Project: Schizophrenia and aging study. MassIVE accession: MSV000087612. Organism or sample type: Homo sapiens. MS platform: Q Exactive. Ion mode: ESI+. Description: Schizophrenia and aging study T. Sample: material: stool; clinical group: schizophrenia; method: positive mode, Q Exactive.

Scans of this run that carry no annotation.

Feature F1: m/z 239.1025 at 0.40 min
70.065 0.08
81.034 0.07
83.049 0.06
84.081 0.07
85.065 0.06
87.044 0.10
96.044 0.19
101.060 0.12
110.060 0.27
111.044 0.13
117.055 0.07
122.060 0.12
123.056 0.05
124.076 0.10
139.087 0.07
140.034 0.27
140.071 0.10
148.076 0.06
176.071 0.11
177.066 0.13
191.082 0.19
192.102 0.09
193.097 0.10
193.931 0.06
194.082 0.14
194.118 0.12
203.082 0.07
204.077 0.06
220.097 0.11
221.092 0.37
222.076 0.28
222.112 0.14
223.108 0.08
223.144 0.06
224.090 0.12
239.102 1.00

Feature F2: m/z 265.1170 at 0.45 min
55.055 0.08
70.065 0.16
72.081 0.10
81.033 0.12
84.081 0.09
85.028 0.07
85.076 0.11
86.096 0.09
96.044 0.18
99.044 0.06
101.060 0.11
110.060 0.06
111.044 0.11
112.076 0.07
116.070 0.07
120.081 0.12
121.065 0.06
122.071 0.13
134.096 0.10
136.076 0.10
142.086 0.09
152.082 0.07
200.128 0.15
202.086 0.07
219.113 0.13
220.096 0.07
220.133 0.07
221.128 0.08
246.133 0.17
247.107 0.09
248.092 0.13
248.113 0.06
248.128 0.11
249.086 0.06
249.123 0.08
265.117 1.00

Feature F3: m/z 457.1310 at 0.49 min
70.065 0.05
72.081 0.02
81.033 0.04
85.029 0.03
91.887 0.03
97.028 0.03
99.044 0.05
111.044 0.04
116.071 0.05
120.081 0.04
126.168 0.02
127.039 0.03
138.119 0.02
166.086 0.04
181.191 0.02
266.113 0.02
295.079 0.06
347.094 0.05
352.099 0.02
457.131 1.00

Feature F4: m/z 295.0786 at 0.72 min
58.059 0.01
64.918 0.01
70.065 0.03
72.081 0.02
81.034 0.03
83.049 0.02
84.081 0.04
93.084 0.01
99.044 0.02
101.060 0.03
116.071 0.02
159.091 0.03
165.065 0.02
177.102 0.02
195.076 0.02
196.116 0.02
231.065 0.03
251.102 0.02
252.099 0.04
277.154 0.02
295.079 1.00

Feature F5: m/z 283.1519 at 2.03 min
70.065 0.05
89.060 0.14
94.910 0.04
108.920 0.04
111.044 0.06
123.080 0.05
151.076 0.06
242.946 0.06
247.097 0.06
254.992 0.10
265.141 0.10
283.152 1.00

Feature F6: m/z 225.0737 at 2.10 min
71.049 0.34
85.065 0.40
86.096 0.35
90.977 0.63
91.888 0.29
93.070 0.45
95.049 0.37
99.044 0.44
101.060 0.28
107.086 0.41
109.065 0.49
109.101 0.44
110.060 0.32
113.964 0.31
121.065 0.31
123.081 0.35
125.060 0.32
125.108 0.58
137.060 0.28
149.096 0.43
151.076 0.30
152.071 0.35
163.075 0.33
165.055 0.38
166.050 0.46
179.118 0.53
180.066 0.43
180.102 0.82
184.970 0.47
198.076 0.28
203.059 0.31
207.102 0.28
207.138 0.78
208.097 0.36
209.081 0.31
225.074 1.00

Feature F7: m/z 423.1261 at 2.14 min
70.065 0.09
72.081 0.06
81.034 0.08
84.081 0.08
86.096 0.13
89.952 0.05
91.888 0.12
111.044 0.11
112.143 0.05
120.098 0.05
141.141 0.05
151.037 0.10
151.999 0.04
166.086 0.07
180.779 0.05
195.033 0.04
215.941 0.04
221.042 0.06
223.057 0.08
295.079 0.16
313.090 0.06
314.768 0.05
333.094 0.06
423.126 1.00

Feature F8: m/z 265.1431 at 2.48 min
83.086 0.36
85.065 0.21
93.070 0.22
95.049 0.33
99.044 0.37
100.076 0.22
105.070 0.35
109.065 0.29
111.044 0.46
111.080 0.20
120.081 0.36
121.101 0.25
123.044 0.21
131.086 0.19
137.060 0.34
145.101 0.42
159.081 0.33
159.117 0.28
161.060 0.19
161.096 0.18
173.096 0.33
175.075 0.30
175.097 0.24
176.071 0.24
193.086 0.43
200.128 0.21
202.087 0.25
207.102 0.25
213.113 0.40
219.112 0.21
231.123 0.38
247.096 0.33
247.133 0.22
248.092 0.51
249.112 0.28
265.143 1.00

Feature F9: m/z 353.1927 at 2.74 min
53.001 0.03
70.065 0.05
70.933 0.03
71.049 0.04
72.081 0.08
81.034 0.04
81.070 0.06
83.083 0.04
84.045 0.04
84.081 0.05
85.065 0.04
86.097 0.11
95.049 0.06
96.044 0.04
99.044 0.05
116.071 0.08
121.065 0.04
123.055 0.05
123.081 0.05
134.862 0.04
137.060 0.05
147.045 0.04
154.943 0.03
172.076 0.05
178.086 0.04
196.179 0.04
203.094 0.04
209.082 0.06
209.831 0.04
221.081 0.06
273.112 0.04
318.133 0.05
318.749 0.04
335.197 0.05
337.161 0.06
353.193 1.00

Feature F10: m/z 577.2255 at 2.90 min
70.065 0.10
84.044 0.06
84.081 0.07
107.081 0.06
121.069 0.06
136.147 0.07
139.966 0.06
217.050 0.07
230.112 0.07
243.084 0.07
549.855 0.07
577.225 1.00

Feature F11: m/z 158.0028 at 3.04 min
55.935 0.14
72.081 0.03
72.937 0.06
78.997 0.14
81.070 0.02
88.968 0.04
90.948 0.02
93.070 0.03
95.085 0.02
97.008 0.46
97.065 0.04
98.096 0.02
106.992 0.89
107.951 0.05
111.968 0.02
112.076 0.03
113.964 0.18
125.003 1.00
125.961 0.03
128.951 0.24
131.975 0.09
135.946 0.12
146.962 0.08
153.956 0.06
158.003 0.03

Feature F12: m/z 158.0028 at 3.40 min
55.935 0.13
69.070 0.02
70.065 0.02
72.081 0.06
72.937 0.07
78.997 0.16
86.096 0.03
88.968 0.06
90.948 0.05
90.977 0.04
95.085 0.03
97.008 0.44
97.065 0.04
98.096 0.04
106.992 0.82
107.950 0.04
111.968 0.03
112.112 0.02
113.964 0.17
125.003 1.00
125.961 0.02
128.951 0.21
131.974 0.09
135.946 0.11
146.961 0.08
153.956 0.03
158.003 0.03

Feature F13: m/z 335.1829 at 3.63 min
57.016 0.04
69.070 0.06
81.034 0.08
81.070 0.07
85.065 0.06
86.097 0.07
91.963 0.04
93.070 0.07
95.049 0.06
95.086 0.07
97.065 0.11
97.101 0.04
99.044 0.08
101.060 0.08
107.086 0.07
108.044 0.09
109.101 0.05
111.081 0.05
113.060 0.05
116.071 0.05
121.065 0.05
143.086 0.06
157.086 0.06
193.134 0.08
277.143 0.05
335.183 1.00

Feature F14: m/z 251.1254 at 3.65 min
50.960 0.02
70.065 0.03
72.081 0.03
87.862 0.03
93.070 0.03
95.085 0.04
99.081 0.03
107.086 0.08
115.075 0.03
118.086 0.03
119.085 0.03
120.081 0.06
123.042 0.04
123.081 0.03
133.102 0.07
137.060 0.05
149.096 0.03
153.103 0.03
157.977 0.03
166.086 0.04
167.107 0.04
191.143 0.03
193.123 0.04
207.138 0.04
216.138 0.03
229.074 0.05
235.132 0.05
235.170 0.04
244.756 0.03
247.085 0.07
251.125 1.00

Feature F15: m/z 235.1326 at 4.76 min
86.096 0.14
90.977 0.22
99.987 0.06
109.101 0.08
121.101 0.06
126.128 0.15
129.897 0.06
172.977 0.17
175.112 0.09
179.070 0.12
179.106 0.09
189.127 0.08
193.888 0.07
195.993 0.07
235.133 1.00

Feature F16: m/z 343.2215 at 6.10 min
73.894 0.06
75.872 0.08
78.937 0.05
80.948 0.20
82.945 0.07
89.060 0.10
90.977 0.23
105.034 0.19
117.987 0.06
136.151 0.07
140.069 0.12
163.075 0.27
164.079 0.06
237.915 0.07
246.255 0.07
254.919 0.06
295.733 0.07
330.712 0.07
343.222 1.00

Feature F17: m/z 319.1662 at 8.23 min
58.060 0.01
82.065 0.01
83.095 0.01
90.977 0.02
182.895 0.02
184.782 0.01
184.889 0.42
210.263 0.01
213.113 0.03
214.832 0.01
238.109 0.01
252.876 0.03
319.166 1.00

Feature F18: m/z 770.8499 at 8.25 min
90.977 0.48
91.890 0.02
158.964 0.51
226.951 1.00
227.955 0.04
294.940 0.02
362.926 0.14
430.913 0.04

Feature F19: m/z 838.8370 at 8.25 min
90.977 0.47
158.964 0.60
159.967 0.02
226.951 1.00
294.939 0.03
362.926 0.13
430.914 0.06

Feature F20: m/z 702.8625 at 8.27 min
90.977 0.60
158.964 0.62
226.951 1.00
227.955 0.04
294.939 0.03
362.926 0.10
430.913 0.03
